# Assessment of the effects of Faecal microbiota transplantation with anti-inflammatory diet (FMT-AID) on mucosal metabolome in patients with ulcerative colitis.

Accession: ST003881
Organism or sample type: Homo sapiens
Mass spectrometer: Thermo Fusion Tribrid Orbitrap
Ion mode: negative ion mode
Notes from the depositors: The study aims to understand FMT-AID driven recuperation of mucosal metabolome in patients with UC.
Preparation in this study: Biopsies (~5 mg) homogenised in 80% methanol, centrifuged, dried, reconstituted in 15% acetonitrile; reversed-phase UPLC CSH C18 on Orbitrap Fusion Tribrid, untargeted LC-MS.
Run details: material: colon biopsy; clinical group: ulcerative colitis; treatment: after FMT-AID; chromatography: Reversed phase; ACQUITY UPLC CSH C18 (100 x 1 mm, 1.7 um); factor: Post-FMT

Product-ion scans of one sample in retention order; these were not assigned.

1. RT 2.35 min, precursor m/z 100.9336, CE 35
(97.1742, 90)
(88.1910, 98)
(84.5805, 100)
(63.6182, 97)
(60.5487, 86)
(60.2527, 89)
(58.2260, 98)
(55.9811, 87)
(54.1062, 87)

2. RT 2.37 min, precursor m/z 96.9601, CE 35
(96.9595, 100)
(79.9568, 35)
(78.9585, 48)

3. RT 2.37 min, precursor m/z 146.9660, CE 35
(146.9653, 4)
(102.9315, 8)
(61.9879, 100)

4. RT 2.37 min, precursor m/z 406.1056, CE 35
(316.1085, 3)
(314.0916, 4)
(270.1025, 2)
(231.0190, 100)
(203.0242, 11)
(187.0291, 12)
(185.0136, 45)
(184.9774, 2)
(182.9979, 2)
(145.9300, 10)
(101.9405, 6)
(89.9404, 6)
(87.9248, 4)

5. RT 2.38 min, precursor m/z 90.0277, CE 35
(90.0273, 100)
(87.5646, 16)
(59.6613, 14)
(53.4953, 15)
(51.2471, 15)

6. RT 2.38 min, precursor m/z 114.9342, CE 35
(114.9335, 97)
(97.9308, 100)
(73.0488, 5)
(71.0133, 57)

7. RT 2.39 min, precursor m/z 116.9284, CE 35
(116.9279, 100)
(99.9252, 93)

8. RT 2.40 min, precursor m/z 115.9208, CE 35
(115.9200, 100)
(99.9252, 83)
(98.0239, 5)
(72.0450, 2)
(70.0304, 2)

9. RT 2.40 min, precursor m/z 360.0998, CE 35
(270.0667, 12)
(231.0194, 78)
(203.0239, 42)
(187.0291, 24)
(185.0135, 100)
(184.9769, 19)
(182.9978, 11)
(131.9660, 8)
(116.0482, 10)
(89.9404, 12)
(87.9245, 10)
(84.9509, 9)
(84.0611, 8)
(77.9123, 8)
(70.9240, 7)
(64.0772, 8)

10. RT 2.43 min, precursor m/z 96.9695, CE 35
(79.9568, 77)
(78.9585, 100)

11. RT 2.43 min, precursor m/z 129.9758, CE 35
(88.0399, 100)
(61.9879, 8)

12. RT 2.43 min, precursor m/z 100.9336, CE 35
(81.0181, 93)
(57.1413, 100)

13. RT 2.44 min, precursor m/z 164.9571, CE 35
(136.9315, 4)
(108.9366, 2)
(96.9690, 33)
(96.9596, 100)
(79.9568, 2)
(78.9585, 30)

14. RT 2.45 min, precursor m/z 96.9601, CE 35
(96.9596, 100)
(79.9568, 34)
(78.9585, 46)

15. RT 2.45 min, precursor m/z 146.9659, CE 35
(146.9648, 5)
(102.9482, 2)
(102.9372, 3)
(102.9314, 13)
(101.0045, 3)
(100.9330, 4)
(89.0237, 3)
(84.8766, 2)
(61.9879, 100)

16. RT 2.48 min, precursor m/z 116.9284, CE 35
(116.9279, 97)
(99.9252, 100)

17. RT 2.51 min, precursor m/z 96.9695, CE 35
(79.9568, 78)
(78.9585, 100)

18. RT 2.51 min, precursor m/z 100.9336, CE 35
(69.6551, 100)
(52.2689, 86)

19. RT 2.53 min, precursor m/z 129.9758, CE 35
(88.0399, 100)
(61.9878, 16)

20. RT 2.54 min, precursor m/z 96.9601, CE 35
(96.9595, 100)
(79.9568, 38)
(78.9585, 42)

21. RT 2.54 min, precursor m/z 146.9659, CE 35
(146.9651, 5)
(104.8609, 3)
(102.9485, 3)
(102.9371, 4)
(102.9315, 20)
(100.9330, 4)
(100.9251, 3)
(89.0238, 5)
(86.1170, 2)
(85.0287, 3)
(84.9501, 3)
(78.9194, 2)
(61.9879, 100)

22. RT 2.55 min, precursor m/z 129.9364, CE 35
(119.8587, 2)
(88.8676, 2)
(88.0399, 100)
(85.9240, 2)
(79.8859, 3)
(61.9879, 24)

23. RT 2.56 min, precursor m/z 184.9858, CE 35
(156.8939, 3)
(140.8992, 3)
(116.9279, 100)
(99.9254, 17)
(96.9691, 34)
(78.9585, 39)

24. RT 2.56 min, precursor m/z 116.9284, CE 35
(116.9279, 91)
(99.9252, 100)

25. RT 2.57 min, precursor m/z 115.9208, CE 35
(115.9201, 81)
(99.9252, 100)
(98.0242, 3)

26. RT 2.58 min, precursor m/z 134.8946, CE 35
(134.8940, 100)
(99.9252, 30)
(92.0249, 35)
(89.0238, 17)
(61.8980, 3)

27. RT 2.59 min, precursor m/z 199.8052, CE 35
(199.8040, 57)
(194.0227, 13)
(164.8353, 95)
(162.8384, 100)
(141.9049, 19)
(137.8980, 18)
(109.9035, 20)
(104.8915, 13)
(99.9249, 18)
(96.9689, 42)
(93.9086, 30)
(78.9585, 59)
(69.9355, 12)
(61.9877, 12)
(59.0746, 14)

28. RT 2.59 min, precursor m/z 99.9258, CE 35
(99.9253, 100)
(98.3715, 15)
(92.6770, 17)
(86.8556, 17)
(68.8191, 15)
(65.4710, 14)
(59.1832, 14)
(54.5558, 16)
(54.1369, 14)
(52.9192, 17)

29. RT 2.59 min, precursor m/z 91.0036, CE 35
(78.1004, 100)
(77.0696, 94)
(61.8937, 96)

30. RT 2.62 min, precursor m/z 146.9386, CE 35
(102.9374, 6)
(102.9314, 30)
(100.9330, 7)
(100.9251, 6)
(91.9265, 4)
(87.0912, 4)
(81.0540, 4)
(62.0110, 4)
(61.9879, 100)
(53.0553, 4)
